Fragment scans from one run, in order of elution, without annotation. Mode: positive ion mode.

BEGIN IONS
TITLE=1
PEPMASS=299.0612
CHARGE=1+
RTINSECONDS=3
285.0276 100
268.9962 29
91.0577 20
283.0492 14
73.0471 10
227.0396 10
299.0601 8
87.0751 3
60.0826 3
END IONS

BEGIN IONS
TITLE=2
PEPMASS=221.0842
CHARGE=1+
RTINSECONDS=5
91.0577 100
73.0473 36
221.0848 8
206.1614 2
END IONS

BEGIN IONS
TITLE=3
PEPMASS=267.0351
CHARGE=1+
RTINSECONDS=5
91.0577 100
73.0474 54
229.0008 24
252.9838 16
267.0316 10
251.0058 7
240.9480 7
107.0632 7
80.1077 7
57.8939 7
END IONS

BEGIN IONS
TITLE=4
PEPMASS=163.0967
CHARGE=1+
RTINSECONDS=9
91.0578 100
73.0474 32
149.0448 11
93.0370 8
75.0264 4
135.0805 3
121.0650 3
123.0805 3
105.0703 2
END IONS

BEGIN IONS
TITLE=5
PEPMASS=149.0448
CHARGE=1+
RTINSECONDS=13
91.0578 100
93.0371 60
149.0440 51
115.9700 40
75.0267 36
73.0473 34
121.0283 32
131.0321 25
93.0545 17
79.9494 15
END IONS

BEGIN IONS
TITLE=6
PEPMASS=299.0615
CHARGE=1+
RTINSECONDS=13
285.0277 100
299.0608 77
268.9970 35
91.0577 19
283.0271 16
227.0389 10
73.0474 10
224.9697 9
217.2050 8
148.9161 8
END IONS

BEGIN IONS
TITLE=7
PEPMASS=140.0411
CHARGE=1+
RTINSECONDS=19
112.0282 100
116.9720 51
103.0230 29
98.8978 24
121.0334 13
57.9354 12
84.0153 8
56.9653 7
97.0234 6
74.0972 6
END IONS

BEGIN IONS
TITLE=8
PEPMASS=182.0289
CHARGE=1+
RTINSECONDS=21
159.0130 100
130.9818 21
116.9663 19
144.9973 17
156.9976 7
80.9454 5
175.0082 3
131.9533 2
144.9610 2
154.9813 2
END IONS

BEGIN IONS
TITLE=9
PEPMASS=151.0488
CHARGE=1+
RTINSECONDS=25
151.0489 100
68.0375 11
136.0375 10
123.0536 9
128.0191 9
107.0857 8
107.9600 7
67.0295 6
67.0547 5
100.0248 5
END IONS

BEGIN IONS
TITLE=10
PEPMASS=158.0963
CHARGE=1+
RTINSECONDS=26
158.0962 100
125.0025 85
97.0079 31
106.9922 20
78.9976 7
72.0815 6
113.0598 5
130.0650 4
95.0495 2
END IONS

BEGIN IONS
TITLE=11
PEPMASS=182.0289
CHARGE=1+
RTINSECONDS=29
159.0130 100
130.9820 21
116.9663 17
144.9973 13
156.9971 6
80.9452 5
131.9530 3
175.0076 2
END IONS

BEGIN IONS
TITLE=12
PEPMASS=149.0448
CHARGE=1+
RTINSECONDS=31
91.0580 100
149.0451 73
73.0473 49
121.0285 47
93.0368 46
75.0265 29
121.0387 20
65.0391 15
60.9442 11
END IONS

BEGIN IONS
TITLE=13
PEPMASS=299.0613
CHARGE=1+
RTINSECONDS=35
299.0613 100
285.0283 31
283.0301 19
268.9960 13
221.1100 8
269.0421 7
115.1307 5
END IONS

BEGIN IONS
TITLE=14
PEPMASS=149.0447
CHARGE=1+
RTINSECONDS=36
91.0578 100
93.0373 53
73.0474 42
149.0446 38
75.0267 27
121.0287 27
65.0393 10
END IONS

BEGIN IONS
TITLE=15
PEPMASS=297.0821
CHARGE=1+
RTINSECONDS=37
283.0303 100
271.0735 36
266.9989 34
91.0578 29
253.0624 16
73.0474 16
281.0510 15
225.0426 11
287.0688 10
245.0212 9
END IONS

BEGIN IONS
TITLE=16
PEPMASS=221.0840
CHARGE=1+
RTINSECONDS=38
91.0578 100
73.0474 40
221.0859 10
111.0808 4
175.1470 3
137.0967 2
139.9247 2
END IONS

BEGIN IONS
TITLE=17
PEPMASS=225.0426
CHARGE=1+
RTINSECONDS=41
225.0424 100
199.0181 30
215.0128 18
197.1286 3
86.0967 2
END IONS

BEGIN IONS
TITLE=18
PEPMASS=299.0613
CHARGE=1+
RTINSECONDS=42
299.0607 100
285.0283 25
283.0292 17
268.9988 7
225.8250 5
91.0576 5
269.0424 5
73.0470 4
54.9149 4
54.0308 4
END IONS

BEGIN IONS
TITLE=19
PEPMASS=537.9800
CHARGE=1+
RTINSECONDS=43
401.9634 100
383.9533 37
220.0753 12
220.1009 12
303.3409 7
87.9504 6
127.8343 5
141.9101 5
125.0027 4
END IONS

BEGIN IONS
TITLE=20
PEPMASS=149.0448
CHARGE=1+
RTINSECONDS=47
91.0579 100
149.0443 54
73.0474 47
93.0372 41
121.0283 30
75.0265 21
65.0391 15
121.0406 11
121.0651 8
119.0413 8
END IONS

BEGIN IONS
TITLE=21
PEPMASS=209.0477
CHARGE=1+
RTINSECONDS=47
209.0469 100
125.8802 20
END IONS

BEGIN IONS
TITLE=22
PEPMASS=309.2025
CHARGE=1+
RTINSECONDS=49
167.0799 100
309.2030 32
220.8548 20
278.1835 15
260.1492 10
220.1426 9
141.0770 9
252.1817 9
166.8928 5
222.9732 5
END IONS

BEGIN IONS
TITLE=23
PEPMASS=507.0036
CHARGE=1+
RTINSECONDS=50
507.0028 100
342.9914 36
370.9849 11
385.9778 5
225.0076 4
395.6738 4
496.9332 3
227.0375 3
74.8852 3
END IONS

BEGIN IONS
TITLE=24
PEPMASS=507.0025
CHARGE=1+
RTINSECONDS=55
507.0035 100
342.9925 45
370.9861 15
385.9733 7
225.0159 7
75.9808 5
165.8490 5
287.7237 4
63.9096 4
END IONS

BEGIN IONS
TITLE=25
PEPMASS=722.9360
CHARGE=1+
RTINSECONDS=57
434.9095 100
452.9193 96
568.9092 32
360.9068 19
416.8987 17
586.9138 15
433.9007 13
570.9232 7
224.9999 6
155.0326 5
END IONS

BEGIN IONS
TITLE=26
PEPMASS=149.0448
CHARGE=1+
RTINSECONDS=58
91.0577 100
149.0449 61
93.0370 43
121.0284 35
73.0472 34
75.0266 27
74.0970 10
131.0327 9
54.9051 8
121.0637 8
END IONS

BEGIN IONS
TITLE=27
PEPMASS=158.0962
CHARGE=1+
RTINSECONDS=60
158.0963 100
125.0025 94
97.0079 34
106.9921 22
78.9975 7
113.0599 5
72.0814 5
55.9351 4
146.9610 3
128.9509 2
END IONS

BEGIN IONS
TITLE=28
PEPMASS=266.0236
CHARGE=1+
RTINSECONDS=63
243.0076 100
199.0180 39
215.0132 25
222.0741 8
222.0950 6
97.8639 5
END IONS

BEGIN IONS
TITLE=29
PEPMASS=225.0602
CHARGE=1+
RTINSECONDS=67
199.0179 100
215.0128 59
199.0393 4
181.0079 3
197.0028 3
211.0074 2
209.0309 2
177.8333 2
END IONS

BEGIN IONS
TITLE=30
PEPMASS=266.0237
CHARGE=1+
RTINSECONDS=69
243.0076 100
199.0178 41
215.0132 20
224.9946 7
225.0158 5
210.0881 5
245.9409 4
115.0473 4
160.8271 4
END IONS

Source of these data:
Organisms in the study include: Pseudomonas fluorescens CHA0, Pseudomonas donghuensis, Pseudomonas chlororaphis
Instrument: Q Exactive HF
Preparation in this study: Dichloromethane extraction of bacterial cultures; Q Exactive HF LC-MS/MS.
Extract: dichloromethane
Dataset: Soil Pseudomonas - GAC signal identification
